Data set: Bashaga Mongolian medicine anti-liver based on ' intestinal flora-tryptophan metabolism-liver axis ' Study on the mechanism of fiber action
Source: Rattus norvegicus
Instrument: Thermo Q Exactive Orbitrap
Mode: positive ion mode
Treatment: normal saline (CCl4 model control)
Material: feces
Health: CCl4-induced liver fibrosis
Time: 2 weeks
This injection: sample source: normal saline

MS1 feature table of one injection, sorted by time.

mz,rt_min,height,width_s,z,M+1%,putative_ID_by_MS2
677.4805,10.94,2.8e6,9,-,-,
124.0872,10.98,3.2e7,11,1,7,C6H10N3+
628.4994,10.98,9.7e6,8,1,36,
123.0794,10.98,4.3e6,11,-,-,
273.2576,10.98,3.1e6,8,-,-,C20H33+
633.4543,10.98,2.5e6,8,-,-,
584.4733,11.01,1.2e7,8,1,35,
619.4217,11.01,4.4e6,8,2,75,
313.2737,11.01,3.7e6,8,-,-,
335.2557,11.01,3.5e6,8,-,-,
621.8990,11.01,3.2e6,6,2,71,
589.4286,11.01,2.8e6,11,1,29,
641.4350,11.01,2.6e6,11,2,66,
930.6357,11.01,2.2e6,8,1,56,
540.4474,11.05,5.7e6,11,1,35,C28H62NO8+
597.4087,11.05,5.0e6,8,2,64,
599.8861,11.05,3.6e6,8,2,63,
886.6098,11.05,2.2e6,8,-,-,
545.4026,11.05,2.2e6,11,-,-,
411.3623,11.08,6.5e7,8,1,32,C29H47O+
328.3211,11.08,1.9e7,8,1,21,
393.3517,11.08,1.1e7,8,1,33,
575.3955,11.08,8.2e6,8,2,58,
577.8732,11.08,7.7e6,8,2,61,
144.9823,11.08,6.0e6,36,-,-,
496.4212,11.08,6.0e6,8,1,21,
217.1954,11.08,3.5e6,8,-,-,
803.5128,11.08,3.3e6,6,-,-,
501.3763,11.08,3.3e6,8,1,33,
842.5831,11.08,3.0e6,8,1,45,
798.5572,11.08,2.8e6,8,1,52,
146.9805,11.08,2.7e6,83,-,-,
189.1640,11.08,2.6e6,8,-,-,
457.3502,11.08,2.3e6,8,-,-,
615.4595,11.08,2.2e6,8,-,-,
553.3825,11.12,9.5e6,8,2,57,
555.8602,11.12,7.6e6,8,2,58,
468.3214,11.12,3.3e6,6,1,36,
446.3392,11.12,3.2e6,6,1,41,
284.2949,11.12,2.6e6,8,-,-,
452.3949,11.12,2.6e6,8,-,-,
533.8471,11.15,6.0e6,9,2,54,
531.3694,11.15,6.0e6,9,2,58,
308.2948,11.15,4.7e6,6,1,24,
511.8340,11.19,4.1e6,9,2,60,
509.3564,11.19,3.1e6,9,2,39,
577.4111,11.19,2.0e6,6,2,55,
912.6252,11.22,9.7e6,9,1,51,
956.6514,11.22,6.7e6,6,1,54,
961.6068,11.22,6.0e6,6,1,50,
485.3604,11.22,5.3e6,9,-,-,
918.5845,11.22,4.2e6,6,-,-,
555.3978,11.22,2.5e6,6,2,60,
802.5886,11.22,2.3e6,6,-,-,
868.5989,11.26,5.8e6,9,-,-,
873.5542,11.26,4.5e6,9,1,44,
533.3848,11.26,2.4e6,6,-,-,
824.5724,11.30,3.4e6,9,1,45,
829.5277,11.30,3.2e6,9,1,48,
513.8490,11.30,2.8e6,6,-,-,
511.3722,11.30,2.4e6,6,2,78,
124.0872,11.33,4.5e7,9,1,7,
123.0794,11.33,6.1e6,13,-,-,
785.5014,11.33,3.2e6,9,1,50,
741.4752,11.33,2.9e6,6,1,48,
780.5461,11.33,2.7e6,9,1,48,
409.3466,11.37,1.4e7,9,1,29,C29H45O+
427.3572,11.37,1.4e7,9,1,31,C29H47O2+
338.3418,11.37,5.0e6,13,1,26,C22H43NO [M+H]+
916.6566,11.37,4.9e6,6,1,50,
485.3604,11.37,3.1e6,11,1,41,
378.3368,11.37,2.0e6,6,-,-,
406.3293,11.40,1.1e7,9,1,24,
872.6303,11.40,6.9e6,6,1,49,
877.5858,11.40,3.2e6,6,-,-,
613.4442,11.40,2.4e6,11,1,41,
828.6040,11.44,5.3e6,9,1,54,
833.5595,11.44,2.7e6,6,1,49,
784.5780,11.48,6.2e6,9,1,41,
124.0873,11.51,9.1e6,11,-,-,C6H10N3+
740.5518,11.51,6.4e6,9,1,42,
745.5070,11.51,2.5e6,9,-,-,
696.5255,11.55,6.2e6,9,-,-,
615.4598,11.55,2.9e6,15,1,36,
701.4810,11.55,2.4e6,6,-,-,
652.4994,11.58,4.0e6,6,1,40,
608.4733,11.58,3.8e6,6,1,30,
293.2475,11.62,3.1e6,9,-,-,C19H33O2+
564.4471,11.62,2.4e6,6,1,38,
569.4026,11.62,2.0e6,6,-,-,
437.3239,11.65,4.4e6,9,-,-,
481.3502,11.65,3.7e6,9,-,-,
617.4749,11.65,3.3e6,9,1,46,
525.3765,11.65,2.4e6,6,-,-,
279.2319,11.65,2.1e6,9,1,20,C18H31O2+
459.3471,11.69,8.6e6,9,-,-,C29H47O4+
433.2850,11.83,2.1e7,9,1,30,
432.2776,11.83,5.7e6,9,-,-,
131.5337,11.83,4.8e6,30,-,-,
417.2540,11.83,2.7e6,9,-,-,
